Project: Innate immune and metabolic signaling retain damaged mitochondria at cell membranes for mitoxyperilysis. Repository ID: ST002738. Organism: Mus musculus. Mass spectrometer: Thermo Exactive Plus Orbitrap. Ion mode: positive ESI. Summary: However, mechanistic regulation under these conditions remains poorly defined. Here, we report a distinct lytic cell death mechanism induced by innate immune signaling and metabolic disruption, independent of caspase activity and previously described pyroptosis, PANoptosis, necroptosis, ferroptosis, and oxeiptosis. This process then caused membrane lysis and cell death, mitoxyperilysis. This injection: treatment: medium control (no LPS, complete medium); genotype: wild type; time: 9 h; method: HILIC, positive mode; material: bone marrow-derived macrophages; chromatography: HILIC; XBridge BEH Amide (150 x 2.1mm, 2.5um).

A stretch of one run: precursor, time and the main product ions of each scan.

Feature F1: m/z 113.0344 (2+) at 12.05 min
strong (>30%): 113.0345
medium (5-30%): 70.0288 96.0079
weak (<5%): 70.0652 95.0603 96.0807 95.0240

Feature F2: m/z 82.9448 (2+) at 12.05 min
strong (>30%): 55.0546 82.9449
weak (<5%): 53.0026 53.0390

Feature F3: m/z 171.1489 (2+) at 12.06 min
strong (>30%): 171.1492 89.0709 72.0444
medium (5-30%): 112.0950 83.0855 111.0917 153.0739
weak (<5%): 55.0546 153.1023 70.0651 115.0866 71.0685 147.9451 129.9345 135.0633 68.0496 99.0917

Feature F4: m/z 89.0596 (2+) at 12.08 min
strong (>30%): 89.0597 87.0040
medium (5-30%): 72.0808 72.9371 72.0444 90.9477 96.0093 108.9584
weak (<5%): 76.2263 79.9136 98.8932 97.6805 97.5415 91.6913 62.4919 78.1943 68.9199 94.9672

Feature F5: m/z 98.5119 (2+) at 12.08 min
strong (>30%): 87.0041 57.0450 113.9638 70.0652 56.0498 81.0448
medium (5-30%): 131.9743 91.6214 81.0698 55.0546 56.9651 69.0574 79.0542 116.9864 95.0918 128.1682 60.5382 71.0606

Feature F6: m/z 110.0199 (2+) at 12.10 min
strong (>30%): 87.0041
medium (5-30%): 113.9637 96.0093 131.9743 77.9988
weak (<5%): 82.0400 69.0448 55.0294 86.5056

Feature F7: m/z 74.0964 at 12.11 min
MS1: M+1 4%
strong (>30%): 74.0965
weak (<5%): 74.0601

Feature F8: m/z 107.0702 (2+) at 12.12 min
strong (>30%): 89.0597
medium (5-30%): 63.0442
weak (<5%): 91.0543 107.0704 119.5373 72.7427 61.6502 86.9995 77.6902 104.7384 54.4578 74.2618 52.2058 68.5501 75.9895 61.8219 85.5566

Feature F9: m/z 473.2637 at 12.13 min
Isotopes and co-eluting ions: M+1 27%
strong (>30%): 59.0606

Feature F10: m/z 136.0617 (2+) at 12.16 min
strong (>30%): 136.0619
weak (<5%): 119.0353

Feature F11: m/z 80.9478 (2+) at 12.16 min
strong (>30%): 80.9479
medium (5-30%): 79.0543
weak (<5%): 54.0341 53.0389 91.6213 77.8984 79.3524 60.7452 56.9070 54.5410 57.1953 79.2914

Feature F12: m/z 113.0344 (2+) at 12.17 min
strong (>30%): 113.0345
medium (5-30%): 70.0288 96.0080 70.0652
weak (<5%): 96.0807 95.0239 95.0603 72.0808

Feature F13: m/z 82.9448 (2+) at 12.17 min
strong (>30%): 55.0546
medium (5-30%): 82.9449
weak (<5%): 53.0390 53.0026

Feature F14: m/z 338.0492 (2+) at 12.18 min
strong (>30%): 183.0847 182.0815 71.0371 155.0895
medium (5-30%): 154.0864 118.8843 314.5717 347.9890 158.5042 162.1668 164.8227 154.9587 254.7461 111.3245 138.2782 100.4291 169.9692 127.3430

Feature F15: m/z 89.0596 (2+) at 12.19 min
strong (>30%): 89.0597 87.0041
medium (5-30%): 90.9477 72.9372 72.0445 108.9583
weak (<5%): 72.0809 91.6215 75.4961 58.0290 85.3320 82.2589 74.9976 90.7414 67.9270 68.3665 90.7070 101.6548

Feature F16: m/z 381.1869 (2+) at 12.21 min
strong (>30%): 136.0618 86.0964
medium (5-30%): 161.0444 115.0390 97.0284 69.0336
weak (<5%): 143.0339 85.0284 57.0338

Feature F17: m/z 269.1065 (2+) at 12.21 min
strong (>30%): 136.0618 137.0651 137.0590
medium (5-30%): 269.1076
weak (<5%): 139.0026 58.0654 57.0338 156.1383

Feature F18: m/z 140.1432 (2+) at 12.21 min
strong (>30%): 58.0654
medium (5-30%): 140.1434
weak (<5%): 116.9720

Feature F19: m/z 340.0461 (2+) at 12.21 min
strong (>30%): 73.0341 112.0507 83.0856 322.3053 137.0436 320.4139 199.3031 146.9806 198.3271 349.2815 290.3195 215.5206 220.9595 81.5855 82.0733 125.5263 167.0442 103.9534

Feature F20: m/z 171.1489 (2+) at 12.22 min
strong (>30%): 171.1492 89.0709 72.0444
medium (5-30%): 112.0950 83.0855 111.0917 55.0546 153.0738
weak (<5%): 147.9451 70.0652 153.1024 71.0685 88.9079 129.9345 59.0607

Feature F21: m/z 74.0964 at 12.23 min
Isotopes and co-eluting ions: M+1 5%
strong (>30%): 74.0964
weak (<5%): 74.0602

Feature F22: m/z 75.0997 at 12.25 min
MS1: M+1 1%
strong (>30%): 75.0998
weak (<5%): 75.0634 74.9310

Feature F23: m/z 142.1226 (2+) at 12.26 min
strong (>30%): 57.0702 69.0700 55.0546
medium (5-30%): 83.0855 125.1325 142.1228 118.9673 59.0606 101.0962 60.0446 84.0807
weak (<5%): 58.0654

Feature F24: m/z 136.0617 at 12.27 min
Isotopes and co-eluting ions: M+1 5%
strong (>30%): 136.0618
weak (<5%): 119.0352

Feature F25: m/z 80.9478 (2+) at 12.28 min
strong (>30%): 80.9479
medium (5-30%): 79.0543
weak (<5%): 54.0341 91.6230 53.0389 91.6206 72.5241 70.3222 88.2710 63.8570 51.1565 50.4769 62.5360 50.1622 63.9512 56.9998

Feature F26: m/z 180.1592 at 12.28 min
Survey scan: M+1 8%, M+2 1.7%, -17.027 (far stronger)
strong (>30%): 70.0652 137.1075 111.0917 111.0073 104.9771 101.1193 54.9721

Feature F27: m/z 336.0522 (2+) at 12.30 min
strong (>30%): 71.0371 224.1619 98.9841 80.9479 318.7593 314.6238 202.0954 95.0136 122.9062 54.8304 143.8336 99.8086 85.0299 61.1443 79.3459 89.4947 52.1481

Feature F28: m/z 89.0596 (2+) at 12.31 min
strong (>30%): 89.0596 87.0040
medium (5-30%): 72.9371 90.9476 72.0444 108.9583 96.0094 99.9480
weak (<5%): 75.4961 77.9987 91.6207 85.9883 91.6234 74.9976 94.6495 77.6037 68.2737 60.1546

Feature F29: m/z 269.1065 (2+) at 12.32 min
strong (>30%): 136.0618 137.0651 137.0590
medium (5-30%): 269.1076
weak (<5%): 57.0338 139.0026 85.0284

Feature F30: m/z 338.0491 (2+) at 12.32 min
strong (>30%): 183.0848 182.0813 154.0862
medium (5-30%): 71.0371 344.0834 364.7143 159.1570 311.5714 315.1011 303.1769 95.9616 64.4861 91.5848 67.4763 119.7525 58.0653 80.9479 77.2476

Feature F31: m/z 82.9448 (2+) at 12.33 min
strong (>30%): 55.0546
medium (5-30%): 82.9449
weak (<5%): 53.0389 53.0025

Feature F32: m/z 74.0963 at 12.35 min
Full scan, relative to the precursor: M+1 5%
strong (>30%): 74.0964
weak (<5%): 74.0601

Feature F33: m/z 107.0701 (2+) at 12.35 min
strong (>30%): 89.0597
medium (5-30%): 63.0442
weak (<5%): 91.0541 119.8831 91.6206 68.5789 79.0387 119.8871 60.2286 80.5846 69.0987 69.8133 56.4923 66.3012 53.1411

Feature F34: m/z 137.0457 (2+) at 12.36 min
strong (>30%): 137.0458
weak (<5%): 110.0349 119.0352 109.0760 94.0399 95.0854

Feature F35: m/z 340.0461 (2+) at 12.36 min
strong (>30%): 71.0371 73.0340 69.0700 59.0607 296.0499 230.9434 114.0663 91.6216 239.5950 260.0108 254.4454 112.0505 254.5398 105.5971 83.0855 152.0476 266.8439 283.2902

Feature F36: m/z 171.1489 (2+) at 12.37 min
strong (>30%): 171.1492 89.0709 72.0444
medium (5-30%): 112.0950 83.0855 111.0917
weak (<5%): 55.0545 153.0739 147.9451 70.0652 153.1023 59.0606 88.9079 71.0685 68.0496 58.0654

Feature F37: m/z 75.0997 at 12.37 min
strong (>30%): 75.0998
weak (<5%): 75.0634

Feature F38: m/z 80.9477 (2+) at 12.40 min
strong (>30%): 80.9478
medium (5-30%): 54.0342 79.0542
weak (<5%): 53.0389 91.6223 82.8136 97.3077 73.8335 53.3296 52.5069 56.8555 52.4077 50.1119

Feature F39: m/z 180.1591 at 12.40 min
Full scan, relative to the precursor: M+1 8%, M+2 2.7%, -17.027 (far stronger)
strong (>30%): 137.1076 111.0915 70.0651 99.0083 145.9615 69.8892 176.9848 90.0594

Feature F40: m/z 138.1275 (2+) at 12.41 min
strong (>30%): 138.1277
weak (<5%): 56.0498 107.0855 109.1012 70.0652 96.0807 69.0699 82.0651 110.0964 108.0807

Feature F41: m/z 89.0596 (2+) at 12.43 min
strong (>30%): 89.0597
medium (5-30%): 87.0041 72.0443 90.9476 108.9583 74.9976
weak (<5%): 91.6231 77.9988 75.4962 72.9372 96.0092 65.3812 72.0808 56.7743

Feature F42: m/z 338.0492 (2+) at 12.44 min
strong (>30%): 71.0371 183.0847 182.0813
medium (5-30%): 62.1937 297.8862 256.2625 133.0152 209.8544 154.0858 115.8591 279.3431 230.3222 177.0437 191.5050 276.0645 192.0167 112.7929 58.0141

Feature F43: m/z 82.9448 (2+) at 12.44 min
strong (>30%): 55.0546
medium (5-30%): 82.9449
weak (<5%): 53.0389 53.0026

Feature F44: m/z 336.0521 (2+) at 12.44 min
strong (>30%): 71.0372 91.6215 60.0446 98.9843 193.0526 80.9478 261.1906 152.5174 210.8570 136.8378 225.7777 104.0557 205.3851 154.0545
medium (5-30%): 189.5398 183.7379 219.0148 131.0150

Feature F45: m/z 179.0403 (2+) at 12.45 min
strong (>30%): 155.9334 137.9230 133.1012 161.1323 119.0855
medium (5-30%): 95.0856 164.0404 137.0961 121.0647 81.0698 161.0960 121.1012 198.4861 147.5593 59.0493 194.0196 84.8926 151.1386

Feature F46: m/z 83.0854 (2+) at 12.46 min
strong (>30%): 55.0546
medium (5-30%): 83.0855
weak (<5%): 53.0390 53.0026

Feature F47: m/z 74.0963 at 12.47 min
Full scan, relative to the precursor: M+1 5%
strong (>30%): 74.0964
weak (<5%): 74.0601

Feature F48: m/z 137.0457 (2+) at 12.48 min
strong (>30%): 137.0458
weak (<5%): 110.0350 119.0351 109.0760 94.0399 81.0698

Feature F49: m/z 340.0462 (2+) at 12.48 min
strong (>30%): 83.0855 69.0700 71.0371 73.0341 81.0699 290.5385 363.0435 123.9121 81.8179 99.0332 139.0869 97.6769 150.3497 120.0806 181.8542 97.1014 252.9416 68.8271

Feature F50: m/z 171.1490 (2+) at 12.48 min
strong (>30%): 171.1491 89.0709 72.0444
medium (5-30%): 112.0949 83.0854 111.0916 55.0545
weak (<5%): 70.0651 153.1023 153.0741 147.9449 58.0653 59.0606 71.0685

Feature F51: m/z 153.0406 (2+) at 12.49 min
strong (>30%): 153.0407
medium (5-30%): 110.0349
weak (<5%): 128.0454 136.0142 107.0855 93.0699 55.0295 111.0804

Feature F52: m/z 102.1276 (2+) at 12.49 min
strong (>30%): 102.1277
medium (5-30%): 60.0810 74.0965 58.0735
weak (<5%): 57.0702 60.0447 58.0654 91.6221 56.0579 74.0600 72.0808

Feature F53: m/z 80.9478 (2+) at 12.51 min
strong (>30%): 80.9479
medium (5-30%): 79.0542 54.0341
weak (<5%): 53.0389 91.6234 92.2161 91.6208 51.7062 71.6735 51.9172 84.0783 65.0947 60.0498 61.3144 50.3249

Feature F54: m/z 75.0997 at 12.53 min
strong (>30%): 75.0998
weak (<5%): 75.0634 74.9309

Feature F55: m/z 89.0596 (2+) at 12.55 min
strong (>30%): 89.0597
medium (5-30%): 87.0041 58.0290
weak (<5%): 72.0443 90.9475 60.0445 72.9370 75.1949 91.8985 56.2540

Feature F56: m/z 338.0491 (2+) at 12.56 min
strong (>30%): 183.0847 71.0371 91.6216 154.0862 155.0893
medium (5-30%): 182.0815 73.0341 211.2337 329.4492 271.8637 279.0443 252.5856 179.0421 60.4744 180.1902 136.3350 240.6878 90.4239

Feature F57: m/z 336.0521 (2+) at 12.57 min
strong (>30%): 58.0655 71.0372 298.4415 245.3261 303.7734 164.0037 98.0846 176.0914 198.6297 132.4605 198.3242 63.8696 60.0446 110.9669 130.9934 76.8923 55.9580 98.9843

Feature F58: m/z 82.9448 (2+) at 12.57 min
strong (>30%): 55.0546
medium (5-30%): 82.9449
weak (<5%): 53.0389 53.0025

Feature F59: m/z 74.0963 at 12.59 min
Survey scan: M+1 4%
strong (>30%): 74.0964
weak (<5%): 74.0601

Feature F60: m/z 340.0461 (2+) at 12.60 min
strong (>30%): 71.0371 69.0699 83.0854 57.0701 95.0855 121.1012 73.0340 81.0699 67.0543 55.0545
medium (5-30%): 136.1203 71.0856 97.1012 246.6601 220.2963 143.0087 204.2505 70.0733

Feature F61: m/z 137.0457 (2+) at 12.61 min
strong (>30%): 137.0459
weak (<5%): 109.0761 110.0349 95.0854 81.0698 94.0399 119.0352 109.0648 109.1012

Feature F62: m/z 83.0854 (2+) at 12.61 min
strong (>30%): 55.0546
medium (5-30%): 83.0855
weak (<5%): 53.0389 53.0026

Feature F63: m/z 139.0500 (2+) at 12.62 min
strong (>30%): 139.0502 121.0396
medium (5-30%): 68.9972 80.9478 95.0603 111.0077 98.0964 111.0917 97.0760 68.0496
weak (<5%): 93.0447 70.0652 122.0963 93.0698 72.0808 96.0806 97.0647 108.0888

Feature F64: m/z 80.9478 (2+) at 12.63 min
strong (>30%): 80.9479
medium (5-30%): 79.0543 53.0390
weak (<5%): 54.0342 72.9610 66.9089 92.5778 50.4264 98.6860 51.7022 61.3564

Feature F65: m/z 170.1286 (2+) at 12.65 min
strong (>30%): 111.0917
medium (5-30%): 152.0706 70.0652 170.1288 68.0495 59.0607
weak (<5%): 92.0495 93.0573 112.0757

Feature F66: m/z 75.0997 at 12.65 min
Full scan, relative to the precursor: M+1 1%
strong (>30%): 75.0998
weak (<5%): 74.9310 75.0634

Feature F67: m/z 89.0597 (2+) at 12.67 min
strong (>30%): 89.0597
medium (5-30%): 72.0444 96.0093 90.9477 72.9371
weak (<5%): 87.0040 99.9510 106.9864 62.3517 92.2463 106.6198 63.0716 58.0291 64.3359 70.4571 56.6820 55.9554

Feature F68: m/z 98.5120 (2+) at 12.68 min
strong (>30%): 87.0041 113.9637 70.0652
medium (5-30%): 56.0498 131.9742 96.0092 56.9651 91.6222 81.0698 144.1587 154.3075 166.7782 81.0334 83.4036 107.0231 183.8263 135.3880 79.9692

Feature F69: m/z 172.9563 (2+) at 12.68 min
strong (>30%): 149.9404 131.9299 90.9033
medium (5-30%): 58.0654 117.1023 108.9139 59.0494
weak (<5%): 167.9511 100.0757

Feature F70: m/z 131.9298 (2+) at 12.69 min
strong (>30%): 90.9032 72.0808
medium (5-30%): 149.9404 108.9138 131.9299 87.0441 121.9661 126.9244 62.9292
weak (<5%): 88.0757 86.0058 86.0964

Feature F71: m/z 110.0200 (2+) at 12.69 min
strong (>30%): 87.0040
medium (5-30%): 113.9637 77.9987 131.9743 96.0093
weak (<5%): 87.5058 72.9371 90.9477

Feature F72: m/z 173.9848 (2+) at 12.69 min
strong (>30%): 128.0528 102.0372 131.9742
medium (5-30%): 150.9689 149.9848 132.9582 70.0652 173.9846 111.9843 155.9741 149.9403 90.9032 129.9951 105.0005 132.0808 58.9953 58.0654
weak (<5%): 72.0443

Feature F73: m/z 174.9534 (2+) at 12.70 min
strong (>30%): 151.9375 133.9262 88.0215 92.9003 130.0321
medium (5-30%): 151.9415 133.9307 110.9109 96.9952 92.9036 116.0706 116.9719 147.0472 70.0651
weak (<5%): 129.0562 169.9497 110.9143 133.1011

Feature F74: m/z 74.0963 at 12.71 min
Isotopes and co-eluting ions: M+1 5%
strong (>30%): 74.0964
weak (<5%): 74.0601
